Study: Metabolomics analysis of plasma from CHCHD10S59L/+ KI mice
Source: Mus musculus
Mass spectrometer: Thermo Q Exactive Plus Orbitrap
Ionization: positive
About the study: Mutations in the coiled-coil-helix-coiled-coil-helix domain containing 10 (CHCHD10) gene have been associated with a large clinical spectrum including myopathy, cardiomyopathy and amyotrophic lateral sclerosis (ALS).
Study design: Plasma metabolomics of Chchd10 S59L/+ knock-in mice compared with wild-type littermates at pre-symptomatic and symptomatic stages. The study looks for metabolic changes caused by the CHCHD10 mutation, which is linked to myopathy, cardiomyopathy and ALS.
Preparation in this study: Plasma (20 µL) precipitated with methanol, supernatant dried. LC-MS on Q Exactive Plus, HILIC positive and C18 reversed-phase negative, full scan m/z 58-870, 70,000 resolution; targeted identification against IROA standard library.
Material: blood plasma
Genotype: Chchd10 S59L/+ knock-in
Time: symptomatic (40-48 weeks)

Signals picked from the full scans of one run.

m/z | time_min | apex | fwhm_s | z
109.102 | 1.23 | 1.2e8 | 3 | 1
155.107 | 1.23 | 8.8e7 | 3 | 1
135.081 | 1.23 | 5.7e7 | 3 | 1
142.123 | 1.23 | 4.9e7 | 3 | 1
173.118 | 1.23 | 2.5e7 | 2 | 1
659.523 | 1.23 | 2.3e7 | 2 | 1
152.107 | 1.23 | 1.9e7 | 3 | 1
67.055 | 1.23 | 1.7e7 | 2 | 1
537.537 | 1.23 | 1.4e7 | 2 | 1
81.071 | 1.23 | 1.2e7 | 3 | 1
117.070 | 1.23 | 1.2e7 | 1 | 1
111.081 | 1.23 | 9.3e6 | 3 | -
97.102 | 1.23 | 7.8e6 | 2 | -
105.070 | 1.23 | 7.4e6 | 7 | -
123.117 | 1.23 | 6.5e6 | 3 | 1
127.112 | 1.23 | 3.5e6 | 2 | -
131.086 | 1.23 | 2.5e6 | 7 | -
153.091 | 1.24 | 6.3e7 | 3 | 1
611.538 | 1.24 | 1.3e7 | 3 | 1
95.086 | 1.24 | 1.3e7 | 4 | 1
182.154 | 1.24 | 1.3e7 | 3 | 1
93.071 | 1.24 | 1.1e7 | 4 | -
501.326 | 1.24 | 1.0e7 | 3 | -
119.086 | 1.24 | 9.8e6 | 3 | 1
266.257 | 1.24 | 8.9e6 | 4 | -
210.149 | 1.24 | 7.1e6 | 3 | -
91.055 | 1.24 | 6.8e6 | 2 | 1
561.537 | 1.24 | 6.0e6 | 3 | 1
124.113 | 1.24 | 4.3e6 | 4 | -
375.323 | 1.24 | 3.8e6 | 3 | -
69.071 | 1.24 | 3.1e6 | 5 | -
256.264 | 1.24 | 4.1e8 | 3 | 1
324.291 | 1.24 | 6.4e6 | 3 | 1
415.213 | 1.24 | 5.7e6 | 3 | 1
158.118 | 1.24 | 5.0e6 | 3 | -
336.327 | 1.24 | 3.6e6 | 5 | -
85.065 | 1.24 | 2.5e6 | 3 | -
128.107 | 1.24 | 2.5e6 | 5 | -
716.452 | 1.24 | 2.2e6 | 2 | -
387.194 | 1.25 | 1.4e7 | 3 | 1
83.086 | 1.25 | 4.0e6 | 1 | -
326.306 | 1.25 | 2.4e6 | 3 | -
245.227 | 1.25 | 9.1e6 | 5 | -
284.259 | 1.25 | 6.8e6 | 3 | -
297.290 | 1.25 | 3.0e6 | 3 | -
100.076 | 1.25 | 2.8e6 | 2 | -
141.128 | 1.25 | 2.6e6 | 4 | -
253.253 | 1.25 | 2.4e6 | 3 | -
208.134 | 1.26 | 5.1e6 | 3 | 1
310.275 | 1.26 | 3.3e6 | 3 | -
160.134 | 1.26 | 2.6e6 | 4 | -
350.327 | 1.26 | 2.5e6 | 4 | -
296.259 | 1.26 | 9.4e8 | 3 | 1
280.264 | 1.26 | 2.2e8 | 5 | 1
298.275 | 1.26 | 1.3e8 | 3 | 1
279.233 | 1.26 | 7.6e7 | 3 | 1
263.238 | 1.26 | 3.2e7 | 5 | 1
228.233 | 1.26 | 2.4e7 | 3 | 1
339.302 | 1.26 | 2.1e7 | 3 | 1
282.244 | 1.26 | 1.5e7 | 3 | 1
261.222 | 1.26 | 1.4e7 | 4 | 1
318.241 | 1.26 | 1.1e7 | 3 | 1
156.139 | 1.26 | 8.7e6 | 4 | 1
251.238 | 1.26 | 7.7e6 | 3 | 1
169.123 | 1.26 | 4.7e6 | 3 | -
313.258 | 1.26 | 4.4e6 | 3 | -
149.133 | 1.26 | 4.1e6 | 10 | -
121.102 | 1.26 | 3.7e6 | 7 | -
333.301 | 1.26 | 3.3e6 | 3 | -
320.257 | 1.26 | 2.3e6 | 4 | -
233.227 | 1.26 | 1.1e7 | 3 | 1
281.248 | 1.26 | 6.6e6 | 3 | -
235.091 | 1.26 | 4.1e6 | 3 | -
243.211 | 1.26 | 3.4e6 | 3 | 1
299.259 | 1.26 | 3.2e6 | 3 | -
139.112 | 1.27 | 2.6e6 | 6 | -
277.101 | 1.28 | 1.8e7 | 3 | 1
200.201 | 1.28 | 7.8e6 | 3 | 1
270.243 | 1.28 | 2.0e7 | 3 | 1
394.354 | 1.28 | 9.3e6 | 3 | 1
341.317 | 1.28 | 8.6e6 | 3 | 1
377.327 | 1.28 | 5.8e6 | 3 | 1
268.228 | 1.28 | 4.0e6 | 3 | 1
207.058 | 1.28 | 2.4e6 | 3 | -
310.238 | 1.29 | 8.3e7 | 4 | 1
292.228 | 1.29 | 5.7e7 | 3 | 1
278.249 | 1.29 | 2.6e7 | 4 | 1
435.396 | 1.29 | 2.1e7 | 3 | 1
293.212 | 1.29 | 1.4e7 | 4 | 1
343.333 | 1.29 | 2.2e6 | 4 | 1
275.201 | 1.29 | 4.2e6 | 5 | 1
380.338 | 1.29 | 3.2e6 | 2 | -
254.212 | 1.30 | 1.9e7 | 3 | 1
237.185 | 1.30 | 3.1e6 | 3 | 1
268.264 | 1.30 | 2.8e6 | 3 | 1
458.349 | 1.30 | 2.7e6 | 2 | 1
363.311 | 1.30 | 2.3e6 | 2 | 1
409.380 | 1.30 | 6.1e6 | 3 | 1
254.248 | 1.30 | 6.1e6 | 4 | 1
355.296 | 1.30 | 2.8e6 | 4 | 1
193.159 | 1.30 | 3.2e6 | 3 | -
211.170 | 1.30 | 2.4e6 | 3 | -
228.196 | 1.31 | 2.2e7 | 3 | 1
277.217 | 1.31 | 1.0e7 | 6 | 1
242.212 | 1.31 | 4.0e6 | 3 | -
294.244 | 1.31 | 1.0e8 | 6 | 1
314.270 | 1.31 | 2.1e7 | 3 | 1
312.254 | 1.31 | 2.0e7 | 7 | -
276.233 | 1.31 | 1.4e7 | 3 | 1
240.196 | 1.31 | 6.6e6 | 3 | 1
425.412 | 1.31 | 2.8e6 | 2 | 1
196.170 | 1.31 | 2.4e6 | 5 | -
357.312 | 1.32 | 3.0e6 | 3 | 1
347.223 | 1.32 | 2.3e6 | 3 | 1
144.139 | 1.32 | 1.7e7 | 2 | 1
438.380 | 1.32 | 1.2e7 | 3 | 1
326.233 | 1.32 | 7.8e6 | 3 | 1
214.181 | 1.32 | 5.5e6 | 3 | 1
328.249 | 1.32 | 3.9e6 | 4 | 1
203.140 | 1.32 | 3.1e6 | 2 | -
393.195 | 1.33 | 7.8e6 | 3 | 1
142.159 | 1.33 | 3.0e6 | 2 | -
226.181 | 1.33 | 2.2e7 | 2 | 1
245.150 | 1.33 | 9.6e6 | 2 | 1
254.095 | 1.33 | 9.2e6 | 2 | 1
244.191 | 1.33 | 7.1e6 | 2 | 1
183.139 | 1.33 | 5.7e6 | 2 | 1
424.365 | 1.33 | 5.1e6 | 2 | 1
449.375 | 1.33 | 4.5e6 | 3 | 1
200.165 | 1.34 | 2.7e7 | 2 | 1
306.207 | 1.34 | 2.5e6 | 4 | 1
324.218 | 1.34 | 2.2e6 | 5 | 1
316.286 | 1.34 | 6.0e6 | 2 | 1
439.391 | 1.35 | 1.2e7 | 2 | 1
183.150 | 1.35 | 2.4e6 | 2 | -
138.128 | 1.35 | 2.4e6 | 2 | -
169.123 | 1.35 | 3.1e6 | 2 | -
502.375 | 1.35 | 2.9e6 | 2 | 1
151.112 | 1.35 | 2.5e6 | 8 | -
210.149 | 1.35 | 3.8e7 | 2 | 1
228.160 | 1.35 | 3.1e7 | 2 | 1
182.154 | 1.35 | 2.8e7 | 2 | 1
202.144 | 1.35 | 1.7e7 | 2 | 1
186.149 | 1.35 | 1.4e7 | 2 | 1
199.144 | 1.35 | 1.2e7 | 2 | 1
147.117 | 1.35 | 1.2e7 | 2 | 1
181.123 | 1.35 | 1.1e7 | 2 | 1
165.128 | 1.35 | 1.1e7 | 2 | 1
163.112 | 1.35 | 4.6e6 | 2 | 1
123.117 | 1.35 | 4.2e6 | 2 | 1
437.375 | 1.35 | 2.9e6 | 2 | -
145.102 | 1.35 | 2.9e6 | 2 | -
258.171 | 1.35 | 2.8e6 | 2 | -
198.149 | 1.36 | 5.9e7 | 2 | 1
212.165 | 1.36 | 3.8e7 | 2 | 1
135.117 | 1.36 | 1.7e7 | 2 | 1
195.138 | 1.36 | 1.5e7 | 2 | 1
216.160 | 1.36 | 7.0e6 | 2 | 1
226.144 | 1.36 | 6.0e6 | 3 | 1
181.026 | 1.36 | 5.8e6 | 2 | -
153.128 | 1.36 | 5.1e6 | 2 | 1
152.144 | 1.36 | 4.6e6 | 2 | 1
170.154 | 1.36 | 4.0e6 | 2 | 1
168.139 | 1.36 | 2.3e6 | 3 | -
177.128 | 1.36 | 2.3e6 | 3 | -
425.375 | 1.36 | 4.9e6 | 2 | 1
196.134 | 1.36 | 2.8e6 | 3 | 1
482.406 | 1.37 | 7.9e6 | 2 | 1
207.160 | 1.37 | 7.8e6 | 2 | 1
194.115 | 1.37 | 2.6e6 | 1 | -
137.096 | 1.37 | 1.8e7 | 2 | 1
119.086 | 1.37 | 1.5e7 | 3 | 1
81.071 | 1.37 | 5.5e6 | 3 | 1
111.081 | 1.37 | 4.4e6 | 3 | 1
71.050 | 1.37 | 2.8e6 | 2 | -
453.370 | 1.37 | 2.4e6 | 3 | -
172.133 | 1.38 | 4.4e8 | 2 | 1
109.102 | 1.38 | 1.8e8 | 2 | 1
155.107 | 1.38 | 1.7e8 | 2 | 1
173.118 | 1.38 | 4.0e7 | 2 | 1
67.055 | 1.38 | 2.2e7 | 2 | 1
184.134 | 1.38 | 7.5e6 | 3 | 1
174.055 | 1.38 | 5.8e6 | 2 | 1
127.112 | 1.38 | 5.0e6 | 2 | -
91.055 | 1.38 | 4.3e6 | 3 | 1
468.391 | 1.38 | 3.6e6 | 2 | 1
171.150 | 1.38 | 7.9e6 | 3 | -
107.086 | 1.39 | 2.4e7 | 3 | 1
118.066 | 1.39 | 1.9e7 | 3 | 1
530.316 | 1.39 | 1.5e7 | 2 | 1
381.312 | 1.39 | 9.4e6 | 2 | 1
81.071 | 1.39 | 6.3e6 | 3 | 1
154.123 | 1.39 | 6.3e6 | 2 | -
117.070 | 1.39 | 5.4e6 | 3 | 1
93.071 | 1.39 | 4.4e6 | 3 | 1
526.433 | 1.39 | 4.1e6 | 2 | 1
97.102 | 1.39 | 4.0e6 | 2 | -
83.086 | 1.39 | 3.9e6 | 2 | -
79.055 | 1.39 | 3.8e6 | 1 | -
280.228 | 1.39 | 3.2e6 | 2 | 1
